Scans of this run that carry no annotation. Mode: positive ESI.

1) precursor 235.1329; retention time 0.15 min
mz,intensity
119.0853,17
149.0233,41
161.0957,21
175.0754,24
175.1113,20
179.1065,30
189.0907,19
189.1274,20
193.1224,27
235.1295,100

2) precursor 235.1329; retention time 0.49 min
mz,intensity
147.0805,21
149.0237,32
151.0757,19
161.1329,19
175.0755,21
175.1120,23
179.1063,40
189.1281,23
193.1218,27
235.1296,100

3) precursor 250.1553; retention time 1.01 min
mz,intensity
122.0583,3
160.0393,16
190.0858,4
204.1007,4
205.0971,94
232.0977,3
232.1348,2
250.1567,100

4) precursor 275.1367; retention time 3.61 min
mz,intensity
215.0821,4
229.1025,3
230.0789,58
233.0944,3
243.0772,10
243.1125,5
247.1086,6
257.0934,4
257.1312,7
275.1405,100

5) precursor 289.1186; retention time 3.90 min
mz,intensity
144.0656,2
176.0917,3
217.1042,2
229.1005,2
243.1172,4
245.1286,15
257.0925,3
257.1284,9
271.1079,100
289.1212,99

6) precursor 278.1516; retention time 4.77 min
mz,intensity
218.1179,2
228.1169,14
246.1126,100
260.0615,5

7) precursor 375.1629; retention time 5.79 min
mz,intensity
214.0978,2
259.0788,63
287.1122,2
287.1350,2
300.1343,5
301.1414,2
342.1436,2
343.1338,3
357.1442,1
375.1620,100

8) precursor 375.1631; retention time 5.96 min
mz,intensity
214.0975,7
259.0789,63
287.1063,2
287.1319,4
300.1346,11
301.1410,4
342.1442,4
343.1258,6
357.1441,2
375.1622,100

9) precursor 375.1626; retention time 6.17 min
mz,intensity
214.0977,2
259.0788,62
287.1056,3
300.1335,4
301.1392,2
315.0982,2
342.1445,2
343.0937,2
357.1454,2
375.1619,100

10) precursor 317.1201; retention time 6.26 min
mz,intensity
219.1379,2
243.1137,1
245.1361,4
257.0939,1
257.1369,1
271.1106,1
285.1259,1
299.1045,2
299.1411,1
317.1241,100

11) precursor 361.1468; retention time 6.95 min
mz,intensity
289.1620,1
301.1194,1
315.1784,3
361.1473,100

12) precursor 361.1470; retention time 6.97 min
mz,intensity
241.1004,1
287.1009,1
289.1634,1
301.1192,2
315.1785,6
325.1823,1
329.1158,1
333.1449,1
343.1312,1
361.1513,100

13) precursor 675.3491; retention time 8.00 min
mz,intensity
122.0708,5
176.1071,100
177.1150,14
206.1174,21
234.1126,10
601.2731,7
601.3691,71

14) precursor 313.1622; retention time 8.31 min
mz,intensity
156.0765,5
158.0075,4
253.0970,5
253.1227,4
267.1393,4
271.1102,5
281.0092,4
285.1277,5
295.1073,4
313.1628,100

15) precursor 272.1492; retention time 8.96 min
mz,intensity
160.1339,44
174.1493,100
202.0876,36
226.0879,43
244.0977,44
254.0830,42
254.1215,33

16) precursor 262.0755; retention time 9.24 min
mz,intensity
234.0810,59
235.0840,6
262.0759,100

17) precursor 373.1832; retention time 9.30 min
mz,intensity
147.0914,2
163.0769,1
229.0684,1
257.0999,1
287.1102,22
295.0703,1
299.1029,1
313.1171,1
341.1468,1
373.1832,100

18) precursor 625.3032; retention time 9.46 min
mz,intensity
122.0714,100

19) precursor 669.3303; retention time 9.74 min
mz,intensity
122.0705,100

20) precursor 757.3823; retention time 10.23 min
mz,intensity
122.0715,100

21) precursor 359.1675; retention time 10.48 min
mz,intensity
243.1129,1
281.0923,1
285.1238,1
299.1355,1
313.1895,1
317.1476,1
323.2028,1
341.1488,1
341.2148,1
359.1704,100

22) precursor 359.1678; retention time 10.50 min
mz,intensity
285.1242,1
299.1335,1
299.1698,1
299.2031,1
313.1908,1
317.1523,1
359.1718,100

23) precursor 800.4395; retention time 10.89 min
mz,intensity
86.0962,24
122.0719,8
198.1124,64
212.1400,7
226.1072,63
283.1288,53
342.1665,34
352.1502,100
370.1607,23
437.2499,8

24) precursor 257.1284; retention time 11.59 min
mz,intensity
184.1124,8
200.0943,8
201.1393,8
212.1073,24
228.0893,36
229.0992,35
229.1338,100
240.1023,7
242.1054,51
257.1303,78

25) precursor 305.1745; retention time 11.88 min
mz,intensity
105.0334,71
111.0804,84
165.0911,42
193.0862,100
227.1428,23
231.1013,19
245.1535,39
269.1542,26
287.1648,34
305.1765,76

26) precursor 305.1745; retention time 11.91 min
mz,intensity
105.0333,53
111.0802,88
165.0910,39
193.0858,100
203.1066,16
227.1432,28
245.1532,36
269.1538,26
287.1645,33
305.1768,58

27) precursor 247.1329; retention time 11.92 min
mz,intensity
137.0598,65
159.0804,46
159.1168,52
163.0393,62
187.0753,68
187.1117,100
191.0706,51
201.1276,54
227.0489,46
229.1224,78

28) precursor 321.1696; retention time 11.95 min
mz,intensity
177.0890,3
201.0916,3
201.1275,3
215.1075,3
243.1135,3
243.1390,3
247.1321,4
261.1461,5
303.1614,3
321.1653,100

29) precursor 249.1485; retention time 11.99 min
mz,intensity
137.0600,19
151.0754,17
161.0964,12
171.1171,13
175.1122,14
189.0909,27
189.1272,33
217.1223,17
231.1372,25
249.1502,100

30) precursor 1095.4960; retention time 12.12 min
mz,intensity
115.0392,3
127.0390,5
205.0970,6
353.1348,3
547.3394,5
565.3668,11
583.2441,6
583.2882,12
583.3790,100
584.3820,6

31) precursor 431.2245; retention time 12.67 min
mz,intensity
359.2038,100

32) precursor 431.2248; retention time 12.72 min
mz,intensity
359.2042,100
381.2522,2

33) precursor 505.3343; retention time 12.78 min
mz,intensity
505.2014,3
505.2713,12
505.3346,100

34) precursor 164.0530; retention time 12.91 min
mz,intensity
116.0620,2
136.0212,1
139.0542,2
140.0621,11
144.0569,1
146.0598,1
149.0294,2
152.0615,1
164.0529,100

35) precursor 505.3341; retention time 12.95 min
mz,intensity
505.2420,5
505.2757,10
505.3350,100
505.4273,3

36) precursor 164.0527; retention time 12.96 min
mz,intensity
116.0620,1
136.0216,1
139.0542,2
140.0621,7
144.0572,1
149.0294,2
164.0530,100

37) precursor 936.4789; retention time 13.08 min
mz,intensity
166.0863,100
296.1159,5
310.1307,5
472.1930,6

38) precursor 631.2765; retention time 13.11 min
mz,intensity
122.0717,6
483.2867,8
500.2576,7
511.2853,8
527.2653,28
537.2676,21
543.3154,19
569.2953,21
587.2154,11
587.3082,100

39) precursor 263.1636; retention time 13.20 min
mz,intensity
120.0812,19
163.0394,12
190.0869,13
190.1227,47
204.0649,25
204.1003,33
218.1177,100
228.1028,12
246.1125,49
263.1635,22

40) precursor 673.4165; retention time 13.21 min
mz,intensity
102.0550,4
141.1022,100
142.0866,2
142.1056,5
193.1228,2
200.0921,5
288.2300,3
289.2145,6
306.2428,8
533.3346,3

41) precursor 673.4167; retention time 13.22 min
mz,intensity
102.0547,4
141.1023,100
142.1058,6
149.1320,3
156.1019,3
200.0922,4
288.2337,3
289.2153,5
306.2426,10
533.3247,3

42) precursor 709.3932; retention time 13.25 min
mz,intensity
102.0551,4
141.1023,100
236.0685,12
289.2159,8
306.2429,12
559.4399,10
569.3113,3

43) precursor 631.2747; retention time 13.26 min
mz,intensity
483.2866,6
500.2454,7
511.2711,9
527.2809,21
537.2668,23
543.3151,16
556.2880,4
569.2948,17
587.2142,13
587.3081,100

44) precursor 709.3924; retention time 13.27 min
mz,intensity
141.1022,100
156.1011,4
236.0697,12
289.2165,7
306.2425,15
559.4373,8
569.3152,3
615.4315,6

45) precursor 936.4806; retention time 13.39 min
mz,intensity
107.0735,3
166.0863,100
167.0901,7
296.1113,4
310.1278,9
472.1808,6

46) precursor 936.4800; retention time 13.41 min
mz,intensity
107.0734,3
166.0866,100
167.0899,9
296.1135,6
310.1285,6
472.1837,6

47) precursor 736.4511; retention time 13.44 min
mz,intensity
141.1026,12
274.2519,7
316.2752,10
446.3863,22
586.4066,8
586.4814,100
656.5142,5

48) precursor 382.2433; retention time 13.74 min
mz,intensity
73.0647,98
87.0439,14
145.0860,100

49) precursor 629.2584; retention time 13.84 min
mz,intensity
122.0704,12
481.2646,14
525.2554,37
535.2502,33
537.2299,19
541.2819,22
567.2797,27
585.1978,14
585.2918,100
611.2736,19

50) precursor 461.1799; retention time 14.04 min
mz,intensity
157.0462,3
237.0018,36
262.0089,6
277.0324,5
331.0445,3
333.0943,5
363.0699,32
389.2491,8
429.1572,3
461.1781,100

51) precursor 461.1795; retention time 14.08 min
mz,intensity
237.0021,40
251.1180,3
262.0092,7
263.0173,3
277.0328,5
333.0959,5
363.0703,31
389.2492,4
429.1512,4
461.1787,100

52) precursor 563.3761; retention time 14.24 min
mz,intensity
563.2655,6
563.3080,11
563.3943,100

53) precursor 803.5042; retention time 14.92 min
mz,intensity
248.2006,69
387.2633,62
405.2748,56
495.3218,28
513.3472,100
531.3588,33
679.4628,27
693.4802,34
739.4948,30
771.5236,28

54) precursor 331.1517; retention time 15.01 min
mz,intensity
157.1013,2
215.1067,2
229.1223,2
248.9834,2
253.1592,2
271.1310,2
271.1714,3
310.1057,2
313.1819,3
331.1546,100

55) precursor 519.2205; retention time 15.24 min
mz,intensity
121.0641,3
129.0518,5
157.0471,54
157.0827,4
161.0958,4
269.0785,7
375.1414,16
403.1355,100
447.2931,17
519.2162,65

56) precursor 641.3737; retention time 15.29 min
mz,intensity
81.0447,4
91.0541,3
105.0698,4
119.0855,3
122.0713,100
131.0857,3
249.1346,10
281.1067,3
283.1237,7
323.1538,11

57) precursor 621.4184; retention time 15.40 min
mz,intensity
621.2947,7
621.3439,15
621.4416,100

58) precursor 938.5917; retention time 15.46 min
mz,intensity
86.0962,8
185.1646,10
186.1124,13
213.1595,12
215.1395,7
257.1496,67
300.1946,4
328.1536,5
328.1868,100
399.2235,34

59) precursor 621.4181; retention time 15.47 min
mz,intensity
147.0811,100

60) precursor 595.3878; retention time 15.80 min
mz,intensity
95.0853,3
122.0711,100
150.0665,3
221.1399,2
231.1246,2
249.1344,11
255.1271,4
281.1070,8
283.1223,25
577.3978,9

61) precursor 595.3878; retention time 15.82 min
mz,intensity
95.0852,3
97.1014,2
122.0712,100
150.0655,3
231.1259,2
249.1342,10
255.1274,4
281.1065,8
283.1224,23
577.3992,9

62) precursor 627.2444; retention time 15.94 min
mz,intensity
122.0713,29
495.2445,19
526.2220,17
549.2142,15
550.1539,9
550.2381,100
551.2429,19
554.2335,77
555.2374,13
567.2432,19

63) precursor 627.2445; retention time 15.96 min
mz,intensity
122.0713,37
495.2432,22
526.2208,15
549.2142,16
550.1531,7
550.2211,100
551.2257,11
554.2156,72
555.2345,7
567.2408,19

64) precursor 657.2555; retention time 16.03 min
mz,intensity
495.2400,14
511.2343,64
512.2524,10
525.2276,100
535.2344,15
536.2568,10
539.2286,76
553.2464,12
570.2484,33
597.2542,19

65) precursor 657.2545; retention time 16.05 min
mz,intensity
511.2492,62
512.2543,21
525.1509,12
525.2303,100
526.2343,23
535.2519,13
539.2470,85
540.2514,24
570.2690,34
597.2592,24

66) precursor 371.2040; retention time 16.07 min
mz,intensity
201.0754,1
268.2637,40
371.2043,100

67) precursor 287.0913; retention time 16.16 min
mz,intensity
105.0334,31
147.0804,4
167.0338,3
197.0598,4
209.0445,100
227.0704,7
245.0799,2
245.1536,5
255.1126,3
287.0894,52

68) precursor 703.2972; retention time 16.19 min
mz,intensity
212.1076,6
241.1341,9
254.1051,24
267.1129,100
284.1153,14
285.1235,25
299.1388,18
339.0980,18
353.1133,9
413.1349,8

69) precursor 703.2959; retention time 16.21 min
mz,intensity
212.1071,5
241.1337,9
254.1049,24
267.1127,100
284.1157,12
285.1231,25
299.1389,12
339.0973,14
353.1129,7
413.1341,7

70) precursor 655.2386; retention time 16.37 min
mz,intensity
493.2208,9
507.2395,13
508.2471,100
509.2436,17
523.2342,12
524.2409,11
533.2175,12
534.2252,19
537.2128,38
568.2315,18

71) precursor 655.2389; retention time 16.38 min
mz,intensity
507.2392,16
508.2620,100
509.2622,26
523.2346,12
524.2559,11
533.2354,12
534.2432,19
537.2304,41
538.2334,12
568.2522,18

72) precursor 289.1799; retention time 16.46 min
mz,intensity
171.1168,24
197.1326,56
201.1276,37
215.1065,25
215.1432,75
229.1218,26
229.1585,24
257.1539,37
271.1697,32
289.1820,100

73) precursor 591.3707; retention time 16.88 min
mz,intensity
591.2554,5
591.2975,10
591.3907,100

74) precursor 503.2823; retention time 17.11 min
mz,intensity
502.3740,2
503.1903,5
503.2232,9
503.2950,100
503.3670,34

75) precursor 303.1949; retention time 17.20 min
mz,intensity
123.0802,22
151.0753,38
159.1165,9
161.0962,14
179.1063,12
189.1272,17
207.1378,23
229.1218,12
285.1871,10
303.1976,100

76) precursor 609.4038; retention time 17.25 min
mz,intensity
95.0853,3
122.0711,100
123.0751,3
231.1238,4
249.1344,11
255.1273,5
281.1064,11
283.1222,30
284.1251,3
577.3990,8

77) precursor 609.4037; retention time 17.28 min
mz,intensity
81.0445,3
122.0712,100
123.0736,4
231.1238,4
249.1346,11
255.1272,4
281.1066,11
283.1223,30
284.1249,3
577.3960,8

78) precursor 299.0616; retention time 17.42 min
mz,intensity
197.1329,74
215.1073,80
225.1274,95
225.1636,88
239.1425,100
239.1799,61
253.1968,62
271.1720,60
281.1552,72
281.1921,83

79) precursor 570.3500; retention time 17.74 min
mz,intensity
86.0962,11
104.1067,4
124.9997,8
184.0733,100
185.0769,38
186.0776,22

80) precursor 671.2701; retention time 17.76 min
mz,intensity
481.2612,19
482.2672,26
525.2559,74
526.2390,28
526.2592,29
536.2397,19
553.2441,100
554.2472,41
584.2627,36
611.2509,19

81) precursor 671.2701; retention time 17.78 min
mz,intensity
481.2598,17
482.2657,26
525.2691,79
526.2729,42
536.2564,18
553.2629,100
554.2661,55
567.2798,17
584.2833,32
585.2867,18

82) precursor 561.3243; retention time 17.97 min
mz,intensity
561.2147,6
561.2567,12
561.3431,100

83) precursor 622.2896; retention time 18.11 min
mz,intensity
147.1169,5
156.1019,26
432.2654,11
450.2770,12
488.3046,9
506.3186,35
524.2154,6
524.2519,12
524.3309,100
525.3333,15

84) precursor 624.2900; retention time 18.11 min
mz,intensity
107.0853,4
110.0968,4
156.1016,26
184.0731,38
434.2628,11
452.2728,12
490.3024,12
508.3013,39
526.2476,11
526.3278,100

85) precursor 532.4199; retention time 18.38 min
mz,intensity
85.1023,2
95.0866,2
104.1081,11
192.1228,18
248.1489,4
311.2920,1
341.3048,13
342.3080,3
369.2991,5
532.4200,100

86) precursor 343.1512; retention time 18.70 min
mz,intensity
145.1015,1
171.1166,2
199.1109,1
269.1539,1
283.1331,2
283.1687,3
311.1664,2
325.2193,2
343.1549,100

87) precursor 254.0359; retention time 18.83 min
mz,intensity
131.0730,5
158.0965,25
173.1199,100
174.1233,7
254.0363,71

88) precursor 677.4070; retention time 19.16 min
mz,intensity
184.0735,100

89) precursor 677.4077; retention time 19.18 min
mz,intensity
86.0968,10
94.9123,4
124.9994,5
133.1017,8
149.0236,5
150.0715,5
163.0391,8
184.0734,100
313.7614,7
475.1134,5

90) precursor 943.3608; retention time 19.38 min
mz,intensity
810.3591,37
811.2122,28
811.3661,100
812.3706,70
813.3771,24
851.3713,45
852.3694,44
870.3885,21
883.3942,36
884.4028,29

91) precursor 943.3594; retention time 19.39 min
mz,intensity
810.3586,18
811.3628,74
812.2152,23
812.3664,100
813.3741,24
851.3616,22
852.3680,49
853.3739,18
871.3835,16
884.4040,39

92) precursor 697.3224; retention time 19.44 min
mz,intensity
184.0736,47
551.2820,28
565.2975,24
610.3026,24
623.3095,37
624.3177,100
625.3187,41
638.3327,36

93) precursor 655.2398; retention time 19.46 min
mz,intensity
465.2299,17
466.2360,18
495.2024,33
509.1957,51
519.2177,19
520.2098,17
524.2411,17
551.2294,16
568.1614,10
568.2508,100

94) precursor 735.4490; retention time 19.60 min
mz,intensity
184.0733,100

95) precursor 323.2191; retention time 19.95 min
mz,intensity
95.0854,3
121.1017,2
133.1011,2
171.1167,1
199.1484,2
203.0695,2
227.1069,2
259.1692,2
288.0007,3
323.2183,100

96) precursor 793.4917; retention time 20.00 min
mz,intensity
104.1071,64
184.0734,100
206.0670,57
317.8226,23
325.7564,21

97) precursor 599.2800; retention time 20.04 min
mz,intensity
453.2199,5
468.2429,6
479.2711,10
505.2502,22
511.2966,20
537.2763,21
553.2800,8
554.2845,11
555.2161,8
555.2866,100

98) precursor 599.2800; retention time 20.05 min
mz,intensity
453.2207,7
468.2421,6
479.2702,12
505.2493,21
511.2970,22
537.2922,19
553.2803,7
554.3014,8
555.2182,10
555.3051,100

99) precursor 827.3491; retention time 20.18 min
mz,intensity
184.0733,92
681.3233,35
694.3313,37
695.3381,100
696.3428,52
735.3392,41
753.3513,31
754.3586,58
755.3638,30
767.3688,41

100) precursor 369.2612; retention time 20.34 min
mz,intensity
201.0736,2
369.2614,100

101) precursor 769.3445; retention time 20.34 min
mz,intensity
609.2941,31
623.3092,31
637.3284,57
638.3332,39
682.3322,30
683.3365,20
695.3391,37
696.3478,100
697.3528,51
709.3604,22

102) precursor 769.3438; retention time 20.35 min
mz,intensity
609.2925,18
623.3098,24
636.3184,20
637.3266,60
638.3318,32
682.3212,19
695.3367,40
696.3445,100
697.3505,53
710.3699,18

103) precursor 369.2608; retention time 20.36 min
mz,intensity
201.0733,2
369.2613,100

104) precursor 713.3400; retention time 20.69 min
mz,intensity
215.9428,23
552.2874,26
566.3052,31
567.3016,23
581.3293,31
625.3218,27
626.3281,29
638.3361,36
639.3414,100
640.3433,81

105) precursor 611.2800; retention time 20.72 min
mz,intensity
478.2245,25
487.2418,34
505.2558,39
517.2511,47
523.2666,28
533.2452,100
551.2574,44
552.2628,60
561.2396,69
593.2849,57

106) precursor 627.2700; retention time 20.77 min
mz,intensity
453.2180,32
467.2354,44
468.2439,25
495.2676,49
505.2516,40
523.2615,52
525.2408,24
539.2584,34
540.2633,100
567.2675,52

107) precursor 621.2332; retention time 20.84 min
mz,intensity
473.2325,22
474.2411,100
475.2492,19
489.2422,23
490.2353,31
499.2126,22
500.2348,25
517.2395,10
534.2443,51
535.2469,13

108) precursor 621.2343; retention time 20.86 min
mz,intensity
472.2293,8
473.2319,29
474.2408,100
488.2319,7
489.2281,24
490.2350,25
499.2243,22
500.2191,25
517.2391,9
534.2256,56

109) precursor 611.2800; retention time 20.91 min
mz,intensity
487.2408,39
505.2522,19
517.2510,36
532.2415,14
533.2445,100
551.2584,24
552.2639,38
561.2396,68
579.2692,17
593.2852,39

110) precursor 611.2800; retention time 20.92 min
mz,intensity
487.2408,39
505.2581,15
517.2502,41
532.2415,17
533.2452,100
551.2730,29
552.2643,37
561.2404,57
579.2529,18
593.2855,34

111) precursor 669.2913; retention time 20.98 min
mz,intensity
452.2552,36
481.2225,32
495.2384,54
496.2448,34
523.2466,34
533.2541,76
537.2936,32
565.2806,65
582.3016,100
583.3043,33

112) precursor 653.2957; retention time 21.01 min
mz,intensity
489.2295,24
521.2576,23
529.2240,23
533.2546,29
543.2396,100
544.2413,26
565.2811,44
575.2657,98
576.2682,25
603.2795,48

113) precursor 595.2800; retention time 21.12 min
mz,intensity
461.2287,8
462.2327,12
463.2392,7
507.2439,7
533.2706,7
534.2583,23
535.1598,4
535.1964,10
535.2606,100
566.2623,4

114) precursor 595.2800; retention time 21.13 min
mz,intensity
461.2281,7
462.2340,11
463.2394,7
507.2446,6
533.2714,5
534.2742,23
535.1594,5
535.1964,10
535.2766,100
536.2812,6

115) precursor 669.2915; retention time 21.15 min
mz,intensity
451.2496,51
452.2552,49
495.2374,81
496.2454,58
533.2543,100
550.2548,58
565.2990,86
566.3018,52
582.3032,95
583.3065,53

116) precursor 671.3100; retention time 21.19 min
mz,intensity
453.2625,50
454.2702,32
483.2363,39
497.2511,57
535.2672,84
539.2980,49
552.2712,32
567.3123,88
584.3162,100
611.3069,35

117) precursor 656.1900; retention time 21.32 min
mz,intensity
494.0970,5
496.1516,62
497.1556,5
521.1352,6
522.0654,6
522.1307,100
523.1346,73
524.1422,8
539.1697,8
596.1872,47

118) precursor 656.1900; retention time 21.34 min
mz,intensity
494.1106,5
495.1615,6
496.1512,100
508.1271,5
522.1291,12
523.1353,43
524.1487,8
539.1717,13
596.0499,6
596.1681,74

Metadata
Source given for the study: environmental samples
Instrument: Q Exactive
Preparation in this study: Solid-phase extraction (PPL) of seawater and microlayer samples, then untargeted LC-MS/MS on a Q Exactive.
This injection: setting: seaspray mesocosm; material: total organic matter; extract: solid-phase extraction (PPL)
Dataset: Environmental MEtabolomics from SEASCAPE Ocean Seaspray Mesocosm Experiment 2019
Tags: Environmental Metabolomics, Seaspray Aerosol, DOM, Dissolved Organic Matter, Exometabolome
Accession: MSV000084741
